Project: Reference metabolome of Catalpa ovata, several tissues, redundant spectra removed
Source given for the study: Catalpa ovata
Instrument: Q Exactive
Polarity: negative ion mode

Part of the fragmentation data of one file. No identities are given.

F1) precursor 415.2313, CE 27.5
74.990 (53), 77.005 (754), 163.112 (32), 187.112 (26), 309.222 (24), 337.217 (999), 338.221 (141), 415.229 (117)

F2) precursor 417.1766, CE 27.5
59.013 (999), 61.987 (90), 71.013 (293), 89.023 (339), 101.023 (169), 113.023 (139), 119.034 (127), 123.044 (409), 161.045 (250), 357.155 (239)

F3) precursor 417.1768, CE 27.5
59.013 (999), 71.013 (654), 73.028 (175), 85.028 (278), 89.023 (95), 101.023 (403), 113.023 (280), 139.075 (390), 161.045 (855), 357.155 (247)

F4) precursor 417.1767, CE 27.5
59.013 (999), 71.013 (274), 85.028 (77), 89.023 (266), 101.023 (181), 113.023 (118), 119.034 (100), 123.044 (239), 161.045 (173), 357.155 (208)

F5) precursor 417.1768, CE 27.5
59.013 (999), 71.013 (402), 85.028 (152), 89.023 (155), 101.023 (280), 113.023 (159), 161.045 (347), 171.102 (219), 219.102 (189), 357.155 (132)

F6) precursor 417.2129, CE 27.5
59.013 (999)

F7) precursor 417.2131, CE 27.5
59.013 (999), 111.081 (28), 125.096 (41), 135.044 (22), 161.023 (30), 173.081 (33), 179.035 (27), 187.097 (36), 211.134 (26), 417.209 (36)

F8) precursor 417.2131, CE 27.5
59.013 (999)

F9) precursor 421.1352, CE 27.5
59.013 (999), 71.013 (59), 89.023 (64), 101.023 (59), 119.034 (55), 169.050 (62), 181.050 (145), 199.061 (134), 361.114 (540), 362.117 (53)

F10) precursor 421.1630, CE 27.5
59.013 (999), 61.987 (233), 71.012 (509), 73.028 (159), 85.028 (148), 89.023 (424), 101.023 (383), 113.023 (197), 377.183 (331), 421.162 (654)

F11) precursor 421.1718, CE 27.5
59.013 (999), 71.012 (138), 73.028 (55), 85.028 (56), 89.023 (70), 101.023 (105), 161.045 (127), 181.086 (96), 241.107 (50), 421.171 (48)

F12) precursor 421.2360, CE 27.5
78.958 (336), 110.984 (578), 152.995 (44), 185.021 (999), 186.025 (29), 253.217 (228)
